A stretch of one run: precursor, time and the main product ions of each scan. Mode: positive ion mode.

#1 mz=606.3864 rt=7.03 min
Product m/z | Abundance
71.0895 | 0.102
85.1034 | 0.116
87.0464 | 0.115
89.0627 | 0.687
102.0710 | 0.094
121.0670 | 0.456
124.0825 | 0.099
133.0879 | 1.000
144.0791 | 0.340
147.0835 | 0.228
149.0987 | 0.134
163.1133 | 0.118
165.0928 | 0.249
166.0920 | 0.149
175.1002 | 0.096
177.1149 | 0.427
221.1406 | 0.158
247.2083 | 0.838
248.2105 | 0.136
291.2348 | 0.520
292.2394 | 0.141
363.1818 | 0.142
365.1402 | 0.177
407.2086 | 0.403
408.2115 | 0.111
409.3518 | 0.103
451.2361 | 0.472
452.2408 | 0.110
495.2629 | 0.301
496.2679 | 0.099
539.2888 | 0.116
581.3354 | 0.165
581.8337 | 0.109
603.3611 | 0.125

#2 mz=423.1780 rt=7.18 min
Product m/z | Abundance
89.0624 | 0.011
105.0355 | 0.018
119.0840 | 0.008
133.0860 | 0.013
147.1189 | 0.007
149.1268 | 0.010
152.9962 | 0.018
162.9795 | 0.007
163.0507 | 0.019
163.0747 | 0.014
175.1485 | 0.008
179.0491 | 0.009
180.9901 | 0.029
198.9980 | 0.012
207.0425 | 0.010
239.1445 | 0.013
243.1006 | 0.011
251.0819 | 0.016
274.1796 | 0.009
301.1412 | 0.329
302.1450 | 0.061
303.1444 | 0.008
324.3269 | 0.009
335.1959 | 0.013
339.2248 | 0.007
353.2015 | 0.045
354.2047 | 0.015
357.2339 | 0.007
371.2096 | 0.070
372.2132 | 0.018
420.2806 | 0.285
421.2262 | 0.014
421.2801 | 0.084
423.1779 | 1.000

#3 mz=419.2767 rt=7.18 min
Product m/z | Abundance
89.0619 | 0.006
105.0345 | 0.056
106.0384 | 0.006
133.0873 | 0.006
142.0598 | 0.015
155.0652 | 0.005
163.0752 | 0.100
164.0795 | 0.015
171.0639 | 0.008
293.1346 | 0.032
301.1407 | 0.046
333.1682 | 0.008
353.2014 | 0.016
371.2104 | 0.030
415.1786 | 0.007
417.2503 | 0.007
419.2766 | 1.000

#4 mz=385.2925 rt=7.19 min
Product m/z | Abundance
161.0650 | 0.014
181.0399 | 0.016
183.0779 | 0.015
205.0921 | 0.012
207.0545 | 0.024
225.0654 | 0.012
233.0680 | 0.031
251.0789 | 0.036
277.0915 | 0.031
321.1256 | 0.011
340.2180 | 0.011
362.2312 | 0.024
362.7320 | 0.012
383.2402 | 0.015
385.2924 | 1.000

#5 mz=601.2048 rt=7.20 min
Product m/z | Abundance
87.0452 | 0.005
89.0607 | 0.026
105.0341 | 0.012
121.0658 | 0.015
124.0810 | 0.005
133.0861 | 0.050
144.0768 | 0.006
147.0802 | 0.006
149.0593 | 0.010
163.0747 | 0.021
165.0875 | 0.007
166.0929 | 0.008
177.1126 | 0.023
188.1036 | 0.006
221.1341 | 0.005
233.0782 | 0.192
234.0813 | 0.025
261.1090 | 0.017
261.2232 | 0.011
305.2467 | 0.008
365.1358 | 0.033
381.0940 | 0.247
382.0978 | 0.046
407.2022 | 0.006
409.1261 | 0.005
421.1235 | 0.005
451.2333 | 0.008
479.1686 | 0.077
480.1722 | 0.018
598.3516 | 0.005
598.3988 | 0.005
599.3558 | 0.028
601.2048 | 1.000

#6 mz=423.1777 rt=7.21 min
Product m/z | Abundance
81.0686 | 0.019
85.1046 | 0.024
89.0607 | 0.023
95.0847 | 0.015
133.0893 | 0.025
135.1196 | 0.016
152.9951 | 0.034
163.0519 | 0.017
163.0757 | 0.025
179.1059 | 0.023
180.9902 | 0.059
203.0625 | 0.019
233.0585 | 0.016
251.0801 | 0.016
274.1787 | 0.021
277.0959 | 0.021
293.1298 | 0.016
294.1404 | 0.015
301.1417 | 0.349
302.1460 | 0.051
335.1877 | 0.027
339.2267 | 0.022
353.2037 | 0.066
354.1952 | 0.018
371.2131 | 0.142
372.2115 | 0.039
415.1817 | 0.024
419.2818 | 0.018
420.2793 | 0.411
421.2840 | 0.110
423.1782 | 1.000

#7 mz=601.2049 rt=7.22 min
Product m/z | Abundance
85.1041 | 0.009
87.0455 | 0.006
89.0619 | 0.031
102.0694 | 0.006
105.0345 | 0.007
121.0661 | 0.010
133.0864 | 0.055
134.0909 | 0.008
144.0769 | 0.006
147.0807 | 0.006
149.0596 | 0.011
163.0763 | 0.015
177.1116 | 0.025
233.0784 | 0.182
234.0818 | 0.020
261.1093 | 0.017
261.2246 | 0.014
262.1140 | 0.005
365.1360 | 0.025
381.0941 | 0.214
382.0974 | 0.046
409.1252 | 0.008
415.2512 | 0.006
421.1249 | 0.011
479.1672 | 0.129
480.1709 | 0.035
481.1750 | 0.007
598.3881 | 0.006
599.3577 | 0.027
601.2047 | 1.000

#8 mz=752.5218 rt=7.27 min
Product m/z | Abundance
749.5039 | 0.018
752.5215 | 1.000

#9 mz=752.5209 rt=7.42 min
Product m/z | Abundance
751.5181 | 1.000
752.5214 | 0.383

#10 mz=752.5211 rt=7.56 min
Product m/z | Abundance
751.5178 | 1.000
752.5211 | 0.373

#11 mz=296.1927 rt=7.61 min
Product m/z | Abundance
119.0027 | 0.111
126.0413 | 0.044
137.0115 | 0.103
139.0513 | 0.084
145.0183 | 0.068
148.0576 | 0.078
161.0644 | 0.450
163.0280 | 0.232
181.0346 | 0.136
183.0777 | 0.273
189.0434 | 0.242
205.0362 | 0.105
205.0900 | 0.290
207.0535 | 0.478
208.0562 | 0.045
215.0242 | 0.057
225.0632 | 0.138
233.0691 | 0.317
234.0732 | 0.042
251.0803 | 0.608
252.0817 | 0.042
252.1609 | 0.045
274.1829 | 0.096
275.1850 | 0.033
277.0971 | 0.325
296.1919 | 1.000

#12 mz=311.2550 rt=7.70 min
Product m/z | Abundance
93.0743 | 0.029
95.0868 | 0.031
97.1011 | 0.043
105.0339 | 0.496
109.1018 | 0.036
121.1027 | 0.039
135.1151 | 0.041
149.0597 | 1.000
311.2535 | 0.271

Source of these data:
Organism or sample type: Homo sapiens
Instrument: maXis
Preparation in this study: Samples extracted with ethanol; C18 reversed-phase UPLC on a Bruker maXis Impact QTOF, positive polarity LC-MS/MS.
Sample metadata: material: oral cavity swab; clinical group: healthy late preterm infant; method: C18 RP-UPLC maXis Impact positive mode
